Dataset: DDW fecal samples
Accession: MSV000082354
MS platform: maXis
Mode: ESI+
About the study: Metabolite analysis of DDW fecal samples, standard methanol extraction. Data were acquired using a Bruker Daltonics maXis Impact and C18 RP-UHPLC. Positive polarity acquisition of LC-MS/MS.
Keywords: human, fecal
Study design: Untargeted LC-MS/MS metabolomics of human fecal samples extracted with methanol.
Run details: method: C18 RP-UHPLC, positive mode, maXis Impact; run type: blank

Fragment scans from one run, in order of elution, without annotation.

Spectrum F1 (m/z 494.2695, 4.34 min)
# Ion m/z	Height
494.2706	100
491.2622	13
492.2592	5
491.7611	5
177.1139	4

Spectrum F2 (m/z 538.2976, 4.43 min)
# Ion m/z	Height
538.2981	100
535.2899	7
535.7883	5

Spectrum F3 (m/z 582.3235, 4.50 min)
# Ion m/z	Height
582.3241	100
579.3188	10

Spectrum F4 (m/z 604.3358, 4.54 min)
# Ion m/z	Height
604.3359	100
601.3195	7
601.8258	6
144.0735	5
337.1010	5

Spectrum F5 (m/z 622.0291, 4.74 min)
# Ion m/z	Height
622.0289	100
540.0059	12
477.9896	5
558.0147	4
393.9698	3
475.9937	3
455.9873	3
415.9727	2
413.9768	2
541.0079	2
331.9528	1
351.9599	1
289.9427	1
457.9812	1
353.9557	1
478.9868	1
333.9495	1
395.9676	1
291.9384	1
329.9580	1

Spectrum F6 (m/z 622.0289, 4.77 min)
# Ion m/z	Height
622.0288	100
540.0065	12
477.9891	5
558.0172	4
475.9931	3
393.9695	3
455.9879	2
413.9764	2
415.9715	2
541.0076	2
331.9534	1
351.9583	1
289.9436	1
457.9826	1
353.9530	1
478.9902	1
559.0184	1
373.9645	1
291.9398	1

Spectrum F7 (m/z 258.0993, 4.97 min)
# Ion m/z	Height
215.0230	100
105.0338	91
197.0119	74
179.0014	63
163.0746	39
160.9914	36
184.0045	10
193.0192	10
233.0329	8
106.0361	7
191.0563	7
216.0283	6
133.0180	6
198.0167	5
211.0307	5
180.0033	5
95.0494	5
131.0018	4
165.9912	4
147.9777	4
202.0145	4
149.0121	4

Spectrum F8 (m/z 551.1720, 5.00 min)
# Ion m/z	Height
331.0620	100
313.0952	90
295.0852	83
215.0226	58
197.0120	40
333.0585	30
179.0020	27
313.0522	26
160.9902	17
332.0667	15
296.0898	12
314.0988	12
277.0733	9
255.0527	8
216.0260	6
237.0420	5
515.1954	5
233.0347	5
315.0490	5
211.0283	4
349.0682	3

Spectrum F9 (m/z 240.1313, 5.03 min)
# Ion m/z	Height
105.0336	100
163.0756	20
106.0371	11

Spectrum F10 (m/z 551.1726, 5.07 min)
# Ion m/z	Height
295.0857	100
331.0623	98
313.0956	91
215.0225	71
197.0118	54
179.0015	37
333.0589	31
277.0760	19
313.0529	17
296.0891	14
255.0540	13
160.9905	13
314.0996	13
332.0665	12
515.1958	12
399.1113	7
315.0492	7
417.1208	6
237.0404	6
198.0141	5
216.0267	5
314.0576	5

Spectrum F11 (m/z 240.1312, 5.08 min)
# Ion m/z	Height
105.0337	100
163.0753	22
106.0369	10
164.0798	3

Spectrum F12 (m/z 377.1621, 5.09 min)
# Ion m/z	Height
258.1009	100
215.0226	90
197.0127	79
295.0854	78
179.0015	53
313.0951	35
105.0335	29
197.0835	29
277.0755	23
209.0683	21
160.9900	17
206.0889	14
191.0598	13
145.0692	12
296.0850	11
216.0259	10
173.0490	8
207.0525	7
259.1053	6
314.1004	5
237.0445	5
255.0531	5

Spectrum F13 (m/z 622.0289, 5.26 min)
# Ion m/z	Height
622.0286	100
540.0062	12
477.9884	5
558.0160	5
393.9708	3
475.9929	3
455.9873	2
413.9761	2
541.0089	2
415.9724	2
331.9532	1
351.9604	1
289.9428	1
457.9830	1
478.9857	1
559.0172	1
329.9554	1
291.9401	1
269.9362	1
353.9539	1

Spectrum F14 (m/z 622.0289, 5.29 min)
# Ion m/z	Height
622.0286	100
540.0060	12
477.9884	5
558.0161	4
475.9924	3
455.9866	2
393.9695	2
413.9767	2
415.9720	2
541.0098	1
331.9531	1
351.9597	1
457.9823	1
289.9435	1
353.9531	1
395.9681	1
559.0170	1
478.9872	1

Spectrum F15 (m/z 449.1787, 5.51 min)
# Ion m/z	Height
449.1773	100
333.0958	42
215.0231	8
334.1036	6

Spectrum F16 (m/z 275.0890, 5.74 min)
# Ion m/z	Height
256.2636	100
88.0767	73
230.2475	39
257.2610	26
106.0895	23

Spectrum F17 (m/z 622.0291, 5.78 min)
# Ion m/z	Height
622.0291	100
540.0065	12
477.9889	4
558.0164	4
475.9940	3
393.9719	2
455.9879	2
413.9767	2
415.9727	2
541.0085	1
331.9543	1
351.9596	1
289.9439	1
457.9834	1
478.9898	1
395.9669	1
559.0209	1
353.9551	1
287.9474	1

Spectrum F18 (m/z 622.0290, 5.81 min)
# Ion m/z	Height
622.0292	100
540.0067	12
477.9907	5
558.0166	4
475.9927	3
393.9701	3
455.9871	2
415.9727	2
413.9763	2
541.0090	2
331.9545	1
289.9425	1
351.9597	1
457.9837	1
353.9569	1
287.9467	1
478.9911	1
373.9666	1
395.9663	1
559.0200	1

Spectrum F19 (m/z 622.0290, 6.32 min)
# Ion m/z	Height
622.0287	100
540.0059	11
477.9888	5
558.0170	4
393.9700	2
455.9879	2
475.9928	2
415.9721	2
413.9761	2
541.0085	1
331.9536	1
351.9624	1
457.9841	1
478.9846	1
289.9435	1
291.9382	1

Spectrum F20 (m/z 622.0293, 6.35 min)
# Ion m/z	Height
622.0289	100
540.0070	12
477.9897	5
558.0159	4
393.9709	3
475.9924	2
455.9879	2
415.9718	2
413.9771	2
541.0094	1
331.9541	1
351.9612	1
457.9837	1
559.0214	1
353.9532	1
289.9413	1
290.9264	1
329.9568	1
287.9482	1

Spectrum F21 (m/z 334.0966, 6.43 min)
# Ion m/z	Height
149.0596	100
105.0336	57
215.0223	26
197.0117	26
179.0015	15
150.0629	10
160.9908	8
267.0547	5
285.0641	4
106.0380	4

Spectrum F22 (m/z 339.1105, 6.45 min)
# Ion m/z	Height
337.1052	100
105.0338	71
149.0593	49
238.9993	15
212.9846	15
283.0245	13
200.9838	9
182.9742	7
194.9745	5
339.1104	5
220.9892	4
265.0143	4
150.0633	3
106.0379	3
196.9535	3

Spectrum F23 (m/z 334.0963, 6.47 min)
# Ion m/z	Height
149.0594	100
105.0336	50
215.0234	19
197.0116	17
179.0012	11
150.0630	10
160.9913	5
106.0368	4
285.0644	3

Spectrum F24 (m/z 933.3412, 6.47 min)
# Ion m/z	Height
619.2253	100
620.2281	36
621.2276	11
469.0482	11
637.2358	9
638.2381	3

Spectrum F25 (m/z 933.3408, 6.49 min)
# Ion m/z	Height
619.2253	100
620.2287	37
469.0479	13
621.2272	11
637.2358	9
638.2407	3
451.0380	3

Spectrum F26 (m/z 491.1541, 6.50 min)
# Ion m/z	Height
334.0966	100
149.0595	68
105.0336	39
475.1070	35
371.0813	16
215.0225	13
335.0997	12
476.1105	11
389.0920	9
267.0532	9
197.0126	9
285.0644	8
150.0635	8
179.0013	7
345.0650	4
106.0374	3
372.0855	3
273.0783	3

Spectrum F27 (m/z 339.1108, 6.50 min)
# Ion m/z	Height
337.1045	100
105.0338	43
149.0590	32
239.0010	9
212.9846	8
283.0261	7
182.9732	4
339.1140	3
106.0361	3
265.0174	3
150.0618	3

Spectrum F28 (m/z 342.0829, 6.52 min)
# Ion m/z	Height
105.0337	100
149.0594	67
239.0010	23
212.9846	19
283.0281	17
200.9832	9
150.0614	7
194.9763	7
215.0227	7
230.9955	7
220.9875	7
197.0111	6
106.0356	6
182.9723	6
81.0341	5
284.0252	4
163.0761	4
265.0150	4
204.9671	4
285.0282	3

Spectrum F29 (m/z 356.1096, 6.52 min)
# Ion m/z	Height
149.0592	100
105.0333	44
215.0228	13
197.0110	8
179.0027	7
150.0628	6
311.0804	5
285.0675	5
267.0539	4
106.0365	4
160.9885	3

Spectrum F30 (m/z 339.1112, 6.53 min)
# Ion m/z	Height
337.1050	100
105.0335	27
149.0601	20
239.0004	6
339.1110	5
197.0139	4
215.0190	4
212.9852	4

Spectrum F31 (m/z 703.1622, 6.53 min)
# Ion m/z	Height
407.0570	100
409.0545	34
389.0469	22
408.0596	21
149.0596	8
285.0664	7
391.0435	7
215.0222	5
410.0572	5
390.0517	5
267.0543	4
371.0806	4
197.0128	3

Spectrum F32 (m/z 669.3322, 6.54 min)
# Ion m/z	Height
373.2268	100
391.2372	25
355.2158	20
374.2296	20
669.3323	13
392.2392	5
337.1061	4
375.2310	3
356.2215	3

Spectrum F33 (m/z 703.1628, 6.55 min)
# Ion m/z	Height
407.0567	100
409.0544	28
389.0476	22
408.0608	20
391.0432	6
285.0667	6
390.0520	5
389.1926	5
149.0587	5
197.0104	5
410.0561	4
371.0808	4
267.0542	4
215.0234	3
373.2275	3

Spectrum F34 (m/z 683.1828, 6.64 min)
# Ion m/z	Height
233.0787	100
353.1000	88
387.0761	24
354.1038	19
234.0820	13
405.0864	11
369.0662	7
388.0794	4

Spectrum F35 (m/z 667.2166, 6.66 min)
# Ion m/z	Height
337.1051	100
338.1096	18
373.2275	10
233.0790	8
353.0993	7
355.2175	3
339.2511	3
391.2362	3

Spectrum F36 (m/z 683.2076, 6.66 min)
# Ion m/z	Height
233.0794	100
353.1015	71
387.0753	42
373.2268	37
389.2020	19
371.1888	17
405.0880	17
354.1039	17
369.0664	15
234.0816	15
391.2405	13
355.2155	12
388.0807	12
283.0508	7
565.3088	6
365.1371	6
369.1770	6
337.1027	5
215.0217	5
406.0898	5
197.0150	5
374.2350	4

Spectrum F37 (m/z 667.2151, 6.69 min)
# Ion m/z	Height
337.1057	100
373.2270	44
338.1083	22
355.2145	14
391.2383	11
374.2271	6
353.0936	6
356.2222	5
233.0784	4
339.1177	4
392.2401	3

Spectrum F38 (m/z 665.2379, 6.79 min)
# Ion m/z	Height
351.1220	100
337.1060	53
352.1264	20
338.1111	11
353.1268	4

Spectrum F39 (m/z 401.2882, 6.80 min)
# Ion m/z	Height
401.2892	100
197.0137	5
345.1495	5
133.9701	4
215.0216	4

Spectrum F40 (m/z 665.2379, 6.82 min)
# Ion m/z	Height
351.1220	100
337.1062	75
352.1238	19
338.1097	17
335.1264	4

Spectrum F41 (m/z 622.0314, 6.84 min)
# Ion m/z	Height
622.0315	100
540.0082	13
477.9919	4
558.0196	4
475.9947	3
393.9722	3
455.9890	2
415.9742	2
413.9769	2
541.0103	1
331.9559	1
351.9603	1
353.9563	1
289.9422	1
457.9857	1
478.9860	1
291.9393	1
395.9686	1

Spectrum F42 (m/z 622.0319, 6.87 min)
# Ion m/z	Height
622.0315	100
540.0084	13
477.9924	5
558.0201	4
393.9723	3
455.9895	3
475.9953	3
541.0103	2
413.9792	2
415.9734	2
331.9557	2
351.9630	1
457.9844	1
289.9442	1
559.0187	1
287.9490	1
353.9576	1
476.9953	1
478.9925	1
311.9485	1

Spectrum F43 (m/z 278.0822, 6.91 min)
# Ion m/z	Height
224.1293	100
195.0909	18
197.0135	18
152.1095	15
105.0344	14
225.1299	13
215.0230	11
150.0928	10
181.0428	8
109.1031	6
179.0061	6
194.0824	6
267.0451	5
149.0638	5
95.0889	5

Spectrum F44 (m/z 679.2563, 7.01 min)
# Ion m/z	Height
337.1072	100
365.1377	81
338.1111	20
366.1419	17
337.1997	8
335.1911	8
353.2037	4

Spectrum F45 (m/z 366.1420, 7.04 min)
# Ion m/z	Height
366.1423	100
105.0343	40
163.0761	20
106.0372	7
219.0100	3
200.9856	3
253.0208	3
201.0055	2
243.0636	2
212.9845	2

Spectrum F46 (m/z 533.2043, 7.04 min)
# Ion m/z	Height
503.1412	100
105.0344	75
362.1301	69
163.0761	57
504.1447	34
215.0244	10
363.1331	10
521.1515	10
399.1141	10
197.0132	9
106.0378	7
164.0799	7
179.0034	7
505.1454	6
359.0818	4
341.0732	4
522.1547	4

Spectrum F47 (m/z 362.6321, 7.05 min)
# Ion m/z	Height
105.0344	100
163.0766	51
215.0236	23
197.0139	17
179.0034	11
106.0382	9
164.0796	7
160.9921	5

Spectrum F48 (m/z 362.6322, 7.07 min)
# Ion m/z	Height
105.0352	100
163.0772	63
197.0118	21
215.0224	19
164.0810	15
179.0005	13
106.0389	13
77.0378	4

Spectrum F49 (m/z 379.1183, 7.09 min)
# Ion m/z	Height
163.0763	100
105.0347	57
164.0778	11
163.0438	3

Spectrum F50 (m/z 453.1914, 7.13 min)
# Ion m/z	Height
453.1913	100
331.1537	3
105.0364	3
149.0596	2
285.0696	2

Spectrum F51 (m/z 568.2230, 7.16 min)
# Ion m/z	Height
149.0614	100
227.1778	33
105.0345	18
199.1822	14
340.2628	12
193.0866	10
163.0761	10
233.0786	9
381.1022	9
451.1367	8
400.1273	8
150.0611	6
228.1846	6
425.3528	6
105.0681	6

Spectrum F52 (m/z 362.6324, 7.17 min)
# Ion m/z	Height
105.0345	100
163.0767	52
215.0242	24
197.0132	21
179.0030	14
106.0374	8
164.0799	7
160.9922	6

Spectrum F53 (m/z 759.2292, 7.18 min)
# Ion m/z	Height
435.0915	100
399.1142	32
437.0903	32
436.0951	25
417.0813	22
163.0770	9
381.1051	8
419.0794	7
400.1180	7
418.0847	6
438.0919	4
215.0243	4

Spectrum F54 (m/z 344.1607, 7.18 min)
# Ion m/z	Height
105.0345	100
163.0766	93
164.0801	13
106.0379	9

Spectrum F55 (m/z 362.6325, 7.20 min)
# Ion m/z	Height
105.0347	100
163.0764	59
215.0244	26
197.0140	23
179.0026	18
106.0378	10
164.0796	10
160.9926	8
243.1017	4

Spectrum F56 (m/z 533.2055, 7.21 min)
# Ion m/z	Height
503.1426	100
163.0767	97
105.0344	91
362.1308	72
399.1151	65
504.1454	32
301.1118	32
521.1529	31
381.1053	23
215.0245	17
400.1183	16
197.0135	13
164.0801	12
363.1339	10
179.0032	10
522.1557	9
106.0377	9
505.1478	6
240.0923	5
295.0880	5
382.1085	5
359.0831	5

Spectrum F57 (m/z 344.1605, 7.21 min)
# Ion m/z	Height
105.0345	100
163.0766	87
164.0799	11
106.0380	9

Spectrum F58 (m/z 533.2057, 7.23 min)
# Ion m/z	Height
503.1426	100
163.0766	94
105.0346	87
362.1309	73
399.1156	63
301.1120	32
504.1458	31
521.1528	24
381.1045	23
215.0248	17
400.1197	16
164.0801	14
197.0143	13
363.1344	10
522.1558	8
179.0030	8
149.0608	7
106.0384	7
319.0512	6
505.1494	6
382.1072	5
240.0934	5

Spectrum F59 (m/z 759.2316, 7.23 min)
# Ion m/z	Height
435.0925	100
399.1147	52
437.0900	32
417.0822	27
436.0949	24
381.1055	13
400.1181	12
163.0764	11
421.2365	10
419.0813	8
438.0924	7
418.0870	7
215.0252	5
319.0509	4
382.1096	4
313.0532	4
197.0141	3

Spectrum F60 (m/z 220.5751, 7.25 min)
# Ion m/z	Height
105.0347	100
215.0259	47
197.0140	45
179.0013	35
160.9931	13
184.0065	10
106.0400	10
202.0142	9
81.0351	7
165.9977	6
147.9866	5
